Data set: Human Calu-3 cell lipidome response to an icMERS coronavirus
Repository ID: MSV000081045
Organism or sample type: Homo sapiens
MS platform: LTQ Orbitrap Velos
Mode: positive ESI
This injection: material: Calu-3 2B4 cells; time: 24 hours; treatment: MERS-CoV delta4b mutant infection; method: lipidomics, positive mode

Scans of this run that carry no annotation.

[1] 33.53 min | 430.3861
mz = { 156.0882, 174.0529, 175.1480, 297.2447, 298.2749, 311.3409, 318.9434, 320.8563, 341.9708, 343.1035, 370.2458, 375.3021, 412.3596, 413.3053, 421.1798, 430.3912 };
relInt = { 3, 46, 3, 100, 15, 10, 7, 11, 5, 3, 2, 2, 7, 9, 3, 63 };

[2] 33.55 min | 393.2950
mz = { 108.9762, 113.0814, 137.1134, 149.0220, 149.9123, 151.0182, 154.9637, 261.1386, 280.2219, 281.1958, 282.1209, 307.3090, 308.0078, 333.2349, 335.2476, 337.1731, 374.3625, 375.3144, 376.3127, 393.2900 };
relInt = { 1, 1, 1, 1, 1, 1, 1, 1, 1, 9, 1, 1, 1, 2, 4, 2, 1, 14, 2, 100 };

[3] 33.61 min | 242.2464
mz = { 57.0401, 74.0437, 88.0717, 94.9642, 102.1058, 112.0832, 116.0446, 116.9870, 123.0989, 141.0930, 145.0743, 149.1728, 152.9991, 154.0511, 155.0878, 157.0187, 168.9243, 171.0962, 171.9929, 178.1428, 181.0141, 182.0136, 183.1921, 184.0273, 189.2103, 196.1339, 199.1738, 200.1494, 201.0072, 207.1129, 209.2187, 212.1750, 213.1352, 214.2488, 224.2225, 225.1821 };
relInt = { 3, 4, 13, 3, 13, 10, 4, 3, 4, 6, 16, 4, 3, 4, 4, 3, 9, 7, 4, 4, 8, 52, 23, 7, 8, 6, 8, 29, 10, 10, 8, 7, 8, 16, 100, 83 };

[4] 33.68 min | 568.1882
mz = { 355.0775, 371.1000, 503.2519, 507.5035, 508.3347, 509.4700, 511.4046, 519.1558, 532.4491, 549.7460, 550.5646, 551.4666 };
relInt = { 3, 39, 4, 6, 3, 3, 2, 100, 2, 4, 9, 5 };

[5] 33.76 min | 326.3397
mz = { 69.9644, 81.0528, 85.0217, 95.1250, 109.0820, 121.0572, 123.1333, 150.1758, 165.1883, 175.0286, 178.1514, 192.1036, 212.0780, 220.2123, 227.1986, 228.2815, 238.1874, 242.1600, 244.9676, 251.0255, 252.3156, 253.2686, 256.2589, 266.0769, 267.1982, 268.2306, 270.3019, 284.3068, 285.1592, 290.2635, 291.3558, 294.1054, 298.3185, 308.2596, 309.2339, 326.3412 };
relInt = { 1, 1, 1, 1, 1, 1, 1, 1, 1, 1, 1, 1, 1, 1, 1, 2, 1, 1, 1, 7, 1, 1, 2, 3, 4, 1, 1, 4, 1, 4, 5, 1, 1, 13, 15, 100 };

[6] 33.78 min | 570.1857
mz = { 371.0562, 372.0914, 373.0583, 485.1004, 485.8101, 495.2927, 505.0990, 509.5936, 511.6970, 512.7878, 519.0864, 521.0479, 551.4333, 552.3928, 553.4376, 554.3725, 561.6384 };
relInt = { 10, 6, 25, 4, 3, 3, 3, 2, 5, 2, 4, 100, 9, 12, 22, 2, 3 };

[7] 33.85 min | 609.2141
mz = { 255.2064, 279.2466, 345.1132, 351.2804, 355.1490, 395.3077, 414.3625, 415.2531, 450.4400, 463.3870, 467.4512, 492.1706, 511.2135, 521.4153, 523.9468, 525.0253, 527.9393, 532.4720, 533.4194, 535.3996, 537.3444, 546.3635, 548.8257, 549.6075, 550.6909, 551.4545, 552.3949, 553.4158, 565.1197, 571.9601, 573.5820, 578.6456, 590.8447, 591.6183, 592.4614, 600.3767 };
relInt = { 9, 8, 8, 8, 48, 12, 7, 23, 6, 9, 7, 13, 11, 6, 22, 16, 6, 16, 12, 15, 29, 10, 26, 26, 14, 59, 15, 17, 14, 9, 17, 11, 53, 72, 100, 21 };

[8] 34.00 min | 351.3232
mz = { 95.0849, 97.1005, 109.1007, 111.1162, 113.0593, 121.1005, 123.1164, 137.0958, 137.1320, 141.0907, 151.1114, 151.1479, 163.1476, 165.1268, 165.1636, 179.1422, 179.1787, 183.1371, 189.1632, 193.1573, 197.1532, 207.1737, 207.2099, 221.1896, 221.2260, 225.1850, 235.2039, 249.2201, 263.2346, 267.2310, 305.3201, 315.3033, 316.3085, 333.3140, 334.3187, 351.3217 };
relInt = { 66, 33, 81, 36, 40, 13, 77, 21, 100, 29, 15, 42, 14, 27, 32, 28, 30, 91, 13, 21, 16, 26, 17, 18, 15, 15, 15, 22, 14, 16, 15, 26, 16, 71, 22, 74 };

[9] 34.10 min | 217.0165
mz = { 83.0981, 114.0873, 115.0706, 118.0625, 119.0259, 128.9843, 133.1668, 147.1367, 155.0287, 156.0166, 157.0002, 157.9870, 161.1508, 173.0520, 175.2022, 176.0127, 189.1367, 199.0875 };
relInt = { 3, 4, 8, 4, 3, 9, 4, 4, 49, 5, 100, 7, 3, 50, 15, 13, 5, 59 };

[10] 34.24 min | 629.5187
mz = { 350.8691, 363.2727, 431.3351, 452.9738, 453.9801, 461.3315, 475.3972, 487.3983, 500.4056, 517.3953, 543.4603, 557.4736, 614.4982, 629.5181 };
relInt = { 1, 1, 20, 4, 1, 3, 8, 2, 1, 37, 8, 1, 2, 100 };

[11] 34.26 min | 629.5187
mz = { 364.2969, 431.3077, 432.3460, 461.3221, 475.3813, 476.4602, 487.4358, 517.4023, 518.4640, 543.4313, 544.5567, 599.5916, 611.2559, 612.5383 };
relInt = { 4, 25, 3, 6, 9, 3, 10, 100, 18, 19, 4, 2, 3, 2 };

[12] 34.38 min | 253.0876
mz = { 59.0415, 95.0574, 97.0925, 111.0346, 125.0453, 133.0945, 137.1443, 138.0582, 141.0138, 151.0562, 155.1051, 161.0376, 163.1010, 165.0912, 168.8898, 170.0898, 175.1313, 176.9925, 181.0360, 189.1397, 193.0378, 194.0538, 195.0089, 196.1830, 197.1371, 199.1098, 207.1692, 209.0078, 211.0127, 211.8995, 217.2227, 218.2351, 225.2319, 235.1169, 236.2299 };
relInt = { 22, 5, 6, 7, 5, 3, 3, 14, 3, 4, 3, 5, 2, 5, 16, 2, 6, 4, 2, 6, 39, 5, 35, 20, 3, 3, 7, 2, 66, 2, 21, 6, 3, 100, 23 };

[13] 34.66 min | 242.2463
mz = { 88.0382, 98.1068, 102.0101, 113.1174, 127.1072, 129.0272, 144.0064, 147.0719, 149.9395, 153.1146, 154.0661, 154.9758, 157.0533, 158.0338, 168.1259, 169.1561, 179.1182, 182.0262, 183.1335, 184.1670, 185.1052, 187.2233, 189.1087, 196.1431, 198.0393, 200.0433, 201.2212, 205.9099, 207.1519, 208.1443, 212.1695, 213.9904, 224.0858, 225.1255, 225.8996, 238.9887 };
relInt = { 13, 4, 5, 7, 9, 4, 5, 5, 4, 20, 13, 11, 4, 3, 7, 8, 8, 48, 27, 19, 4, 4, 6, 16, 6, 35, 18, 30, 34, 11, 10, 7, 100, 75, 4, 9 };

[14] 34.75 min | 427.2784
mz = { 110.9879, 123.0824, 128.9946, 155.0972, 185.0566, 211.2313, 216.9429, 255.2596, 259.2000, 265.3192, 268.2612, 269.2839, 271.3055, 285.3109, 287.1792, 297.2578, 301.2939, 315.2087, 325.3304, 329.4055, 342.2405, 343.2966, 353.2957, 363.3038, 367.2015, 368.3077, 369.3669, 370.3110, 371.3608, 381.1065, 382.3884, 391.4518, 399.4884, 409.3025, 410.4778, 418.4084 };
relInt = { 7, 4, 11, 3, 9, 10, 8, 4, 4, 3, 4, 100, 5, 3, 38, 4, 9, 35, 4, 14, 5, 4, 6, 4, 13, 3, 11, 4, 10, 4, 4, 7, 6, 63, 12, 3 };

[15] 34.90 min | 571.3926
mz = { 216.9852, 253.2771, 290.0371, 311.3036, 325.8530, 366.0504, 369.3222, 372.3507, 378.0390, 384.2614, 414.3685, 419.2672, 426.8859, 437.0608, 455.3454, 459.1291, 484.8786, 486.1115, 486.9671, 489.1331, 497.2388, 507.9059, 509.5728, 511.3090, 512.0602, 513.2604, 515.4398, 527.1967, 528.7367, 536.4424, 542.6873, 546.1742, 552.7430, 553.4626, 554.4781, 563.0798 };
relInt = { 14, 9, 8, 8, 15, 7, 9, 14, 10, 9, 10, 9, 9, 18, 8, 10, 10, 33, 41, 8, 11, 13, 12, 19, 9, 45, 48, 18, 11, 33, 7, 10, 23, 74, 91, 100 };

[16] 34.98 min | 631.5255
mz = { 364.2747, 389.2726, 431.3354, 432.3381, 433.3406, 454.9724, 462.3356, 475.3969, 476.4000, 477.4031, 489.4026, 517.3895, 518.3978, 519.4008, 544.4631, 545.4633, 558.4758, 559.4807, 616.4969, 631.5258 };
relInt = { 1, 1, 2, 6, 5, 2, 1, 2, 7, 4, 1, 1, 10, 12, 2, 3, 1, 1, 1, 100 };

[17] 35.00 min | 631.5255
mz = { 364.2891, 365.3015, 431.3388, 432.3276, 433.3603, 462.4395, 463.3586, 475.4094, 476.4229, 477.4543, 488.4183, 489.4376, 501.5069, 517.4371, 518.4171, 519.4079, 543.5150, 544.5015, 545.4830, 558.5872, 601.5807, 613.5139 };
relInt = { 4, 4, 8, 22, 16, 5, 4, 5, 13, 7, 6, 8, 2, 19, 94, 100, 3, 15, 18, 2, 2, 2 };

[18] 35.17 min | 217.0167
mz = { 83.1001, 111.0741, 114.0339, 114.9715, 129.0572, 133.0336, 149.0167, 155.0630, 156.0345, 156.9984, 158.1092, 161.0317, 170.1536, 173.0445, 175.0262, 175.9708, 199.0909, 200.1870 };
relInt = { 2, 5, 3, 6, 4, 3, 2, 46, 3, 100, 11, 5, 4, 37, 17, 11, 43, 5 };

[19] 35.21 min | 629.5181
mz = { 363.2732, 364.2805, 431.3353, 461.3333, 475.3974, 487.3973, 500.4047, 517.3956, 543.4600, 557.4756, 614.4969, 629.5198 };
relInt = { 2, 1, 22, 3, 7, 3, 1, 41, 8, 1, 2, 100 };

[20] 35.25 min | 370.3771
mz = { 95.0850, 97.1005, 106.0856, 109.1003, 116.9674, 128.9528, 159.0140, 195.0354, 268.9487, 310.9951, 323.3291, 329.0062, 352.3556, 353.0431 };
relInt = { 3, 3, 2, 2, 12, 4, 4, 100, 7, 7, 3, 9, 33, 4 };

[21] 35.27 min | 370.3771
mz = { 124.1127, 194.9690, 294.8896, 296.3628, 305.2807, 310.1741, 310.9676, 314.3489, 323.3346, 324.3626, 329.0128, 334.3581, 335.3569, 352.3353, 353.1424, 355.0609, 362.2554 };
relInt = { 4, 7, 4, 2, 3, 4, 4, 3, 6, 5, 30, 10, 8, 100, 18, 21, 3 };

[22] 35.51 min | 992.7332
mz = { 241.1767, 259.1494, 277.1725, 293.1347, 295.2014, 333.1940, 351.2280, 369.3414, 425.3152, 461.3958, 489.4807, 491.4885, 507.4366, 515.4661, 517.3774, 533.5090, 535.4532, 543.4561, 545.5458, 553.3854, 561.4114, 609.6346, 627.5175, 643.4742, 645.5403, 663.5587, 673.5342, 699.6788, 809.7798, 811.7177, 829.7194, 903.8095, 921.8392, 939.7748, 957.7712, 975.8571 };
relInt = { 12, 8, 61, 7, 62, 18, 46, 15, 6, 7, 19, 5, 9, 34, 28, 19, 34, 17, 9, 12, 7, 9, 84, 8, 100, 24, 6, 5, 9, 17, 11, 7, 14, 11, 6, 14 };

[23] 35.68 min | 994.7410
mz = { 277.1450, 278.2672, 295.2700, 296.2083, 333.3412, 334.2627, 351.3242, 352.2694, 353.2090, 369.3600, 489.4783, 490.5967, 515.5295, 516.4408, 517.4456, 529.5011, 534.5689, 535.5224, 536.5157, 537.4132, 553.4878, 627.4478, 628.5704, 629.5723, 645.6788, 646.5647, 647.5855, 664.5846, 665.5961, 811.7234, 813.7142, 923.8041, 941.8770, 950.9146, 959.5787, 977.7634 };
relInt = { 46, 32, 45, 34, 11, 19, 25, 21, 12, 20, 11, 13, 18, 35, 35, 12, 11, 26, 30, 16, 11, 12, 71, 61, 27, 64, 100, 20, 15, 13, 24, 18, 15, 11, 20, 31 };

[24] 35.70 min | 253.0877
mz = { 59.0446, 95.1235, 99.0241, 109.0787, 113.0011, 123.0861, 125.0420, 128.9904, 132.9980, 133.9785, 136.0639, 137.1149, 138.0623, 150.8733, 165.1834, 169.0226, 175.0324, 177.1535, 179.1713, 181.1625, 189.2046, 191.0595, 193.0993, 195.0183, 196.1379, 197.1183, 207.1078, 210.9500, 211.9048, 217.1338, 218.2434, 233.8750, 235.1041, 236.1707 };
relInt = { 12, 2, 6, 5, 3, 8, 4, 2, 2, 2, 2, 4, 10, 5, 4, 6, 7, 5, 3, 4, 5, 5, 42, 53, 26, 4, 7, 57, 2, 11, 3, 2, 100, 23 };

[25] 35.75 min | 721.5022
mz = { 183.9285, 242.9399, 333.2423, 369.2672, 443.3342, 503.4921, 504.2183, 513.2333, 532.3555, 533.5093, 535.3312, 565.5084, 577.6065, 579.3077, 592.0474, 606.5864, 617.1900, 623.4839, 633.3978, 636.1443, 637.1194, 639.2115, 640.1525, 648.5975, 661.0474, 661.8072, 662.7231, 663.5649, 686.0198, 693.4866, 696.4879, 702.7698, 703.5692, 704.5782, 705.4062, 713.1278 };
relInt = { 42, 12, 14, 10, 17, 12, 18, 12, 17, 12, 12, 12, 15, 10, 10, 46, 10, 19, 21, 25, 43, 10, 18, 14, 20, 21, 27, 16, 13, 17, 14, 30, 100, 37, 36, 10 };

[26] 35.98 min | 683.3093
mz = { 429.2679, 584.6107, 598.3711, 623.6652, 625.2838, 639.4500, 664.4355, 665.6251, 666.3616 };
relInt = { 6, 2, 5, 3, 4, 4, 3, 15, 100 };

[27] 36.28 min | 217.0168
mz = { 81.1067, 83.1179, 85.0840, 105.0882, 111.0787, 114.9981, 118.9487, 123.1154, 128.9994, 130.0350, 133.1603, 135.1508, 147.1133, 155.0803, 157.0413, 157.9702, 159.1530, 161.1459, 173.0763, 175.1390, 175.9128, 189.0656, 193.9031, 199.0805, 199.8324 };
relInt = { 2, 2, 4, 2, 6, 7, 2, 3, 7, 4, 10, 4, 3, 62, 100, 11, 5, 12, 58, 13, 14, 6, 4, 52, 5 };

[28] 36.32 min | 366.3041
mz = { 101.0815, 102.0039, 109.1301, 138.1569, 151.1239, 152.1015, 154.1625, 155.0657, 156.1410, 170.1495, 179.1226, 183.1515, 193.1591, 194.2063, 197.1548, 207.1742, 212.2506, 221.2740, 225.2048, 226.1774, 239.1893, 240.2980, 250.3071, 254.2968, 264.3249, 267.2732, 268.2766, 296.3113, 306.1646, 309.3386, 317.3836, 320.3711, 323.7666, 335.4053, 348.3440, 349.3794 };
relInt = { 3, 7, 4, 4, 3, 3, 3, 3, 3, 3, 5, 4, 2, 5, 6, 3, 6, 3, 5, 6, 6, 11, 3, 7, 5, 4, 10, 11, 7, 4, 4, 22, 3, 9, 100, 12 };

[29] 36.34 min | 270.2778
mz = { 88.1160, 100.1143, 101.0155, 111.0493, 115.1089, 122.1024, 123.0754, 128.1438, 138.0431, 140.1726, 144.1143, 149.0727, 157.0235, 181.1451, 182.0867, 185.0362, 187.1368, 188.0562, 189.1318, 206.8402, 208.1978, 209.9851, 211.2456, 212.1669, 214.1747, 216.1543, 227.2721, 228.9398, 235.2088, 235.9413, 242.2459, 252.1743, 253.1841, 270.2808 };
relInt = { 9, 2, 2, 3, 3, 3, 8, 3, 3, 3, 3, 3, 5, 2, 2, 12, 9, 3, 3, 12, 2, 11, 2, 2, 3, 2, 3, 6, 12, 2, 4, 64, 100, 55 };

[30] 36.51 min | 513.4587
mz = { 165.0178, 169.0057, 402.2702, 428.2448, 450.8402, 453.3310, 455.2467, 457.3943, 458.3820, 481.5274, 495.3417, 496.5095, 504.9067 };
relInt = { 3, 2, 23, 8, 2, 6, 21, 4, 100, 2, 41, 20, 5 };

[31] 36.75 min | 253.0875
mz = { 59.0180, 81.0266, 83.1194, 95.0706, 97.1123, 109.0536, 121.0386, 122.8787, 135.0160, 137.0932, 137.9981, 139.0067, 141.0446, 150.9675, 153.1183, 155.0981, 163.2132, 165.1449, 168.9841, 175.0307, 176.8793, 179.0966, 189.0891, 192.9008, 194.9614, 196.1995, 197.0997, 207.1124, 210.9648, 217.1799, 225.2755, 235.1264, 236.1441 };
relInt = { 14, 5, 5, 4, 9, 4, 4, 6, 2, 8, 8, 2, 4, 5, 3, 5, 3, 4, 10, 9, 4, 6, 4, 36, 61, 17, 4, 9, 67, 18, 7, 100, 15 };

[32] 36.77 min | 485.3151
mz = { 427.2695, 429.3127, 430.3004, 467.4166, 468.4449 };
relInt = { 2, 100, 5, 7, 2 };

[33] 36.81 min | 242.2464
mz = { 69.0980, 100.0955, 110.1078, 113.0248, 128.0282, 134.1008, 136.1039, 139.1304, 140.1017, 144.0569, 147.8986, 156.8972, 160.8624, 165.1667, 169.1078, 175.8893, 179.1219, 181.0533, 182.1630, 184.1408, 184.8830, 199.1691, 200.1654, 206.2350, 207.2262, 208.2451, 211.0443, 214.1702, 214.9390, 223.2673, 224.2668, 225.1578 };
relInt = { 4, 2, 2, 3, 5, 12, 6, 9, 12, 3, 3, 5, 5, 10, 7, 3, 7, 4, 32, 6, 7, 8, 30, 15, 26, 3, 6, 7, 6, 14, 81, 100 };

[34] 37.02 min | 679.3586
mz = { 183.9748, 318.1947, 327.2304, 372.3104, 382.4104, 405.4271, 471.4249, 492.0060, 535.4831, 541.3462, 547.6879, 555.6316, 560.3345, 564.6159, 569.6832, 579.4310, 583.9220, 590.9147, 594.1425, 597.7391, 615.6416, 619.1008, 619.7764, 620.5529, 621.4486, 625.6911, 632.6567, 634.7448, 636.0370, 636.6619, 643.7963, 644.6691, 649.1391, 660.7634, 661.6140, 662.5853 };
relInt = { 15, 9, 8, 6, 7, 6, 12, 10, 10, 6, 17, 7, 17, 9, 10, 10, 7, 7, 24, 12, 8, 8, 10, 15, 29, 7, 7, 16, 18, 13, 7, 12, 9, 25, 100, 83 };

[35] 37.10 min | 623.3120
mz = { 147.1163, 148.1197, 189.1629, 190.1664, 223.0510, 239.0460, 244.9966, 245.9998, 295.1088, 296.1114, 321.0279, 322.0312, 352.1729, 377.0901, 378.0930, 379.0946, 433.1520, 434.1556, 435.1578, 510.1855, 566.2484, 623.3139 };
relInt = { 5, 3, 2, 1, 1, 2, 5, 1, 2, 2, 2, 1, 1, 5, 4, 1, 26, 43, 11, 2, 2, 100 };

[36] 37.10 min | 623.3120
mz = { 295.1561, 296.1632, 321.0982, 352.2598, 377.1725, 378.1536, 433.2686, 434.2466, 435.2486, 454.2283, 510.3047, 511.3206, 566.3820, 567.3782, 623.3090 };
relInt = { 2, 2, 3, 3, 5, 5, 27, 46, 12, 4, 8, 3, 11, 6, 100 };

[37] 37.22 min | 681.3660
mz = { 184.1404, 237.1094, 262.2474, 311.3245, 340.0219, 393.2406, 442.4179, 470.5081, 471.2043, 507.4475, 547.0933, 560.2929, 561.5494, 580.2977, 583.6023, 587.6857, 591.6214, 595.9437, 597.1339, 607.1865, 618.7369, 621.3826, 622.3920, 623.4964, 637.8469, 639.1602, 645.6851, 646.4760, 654.5670, 659.6291, 662.7245, 663.6122, 664.6530, 672.8629 };
relInt = { 7, 2, 2, 2, 5, 2, 2, 2, 2, 2, 3, 2, 3, 2, 3, 2, 2, 4, 3, 4, 2, 100, 34, 4, 4, 4, 6, 3, 2, 2, 11, 26, 5, 5 };

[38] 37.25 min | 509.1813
mz = { 223.0964, 224.0594, 279.1827, 280.1417, 297.1783, 397.1724, 453.2391, 454.1156 };
relInt = { 17, 3, 11, 2, 2, 6, 100, 29 };

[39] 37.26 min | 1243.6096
mz = { 509.2850, 566.3453, 621.2921, 622.3016, 623.2985 };
relInt = { 3, 2, 50, 100, 58 };

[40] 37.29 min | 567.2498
mz = { 215.1276, 216.0927, 271.1774, 272.2375, 273.2219, 279.1155, 280.1050, 281.1152, 335.1825, 336.2055, 337.2126, 378.1455, 454.1616, 455.2532, 509.3456, 510.2914, 511.2420 };
relInt = { 2, 2, 3, 5, 4, 3, 3, 2, 4, 7, 8, 2, 4, 5, 5, 38, 100 };
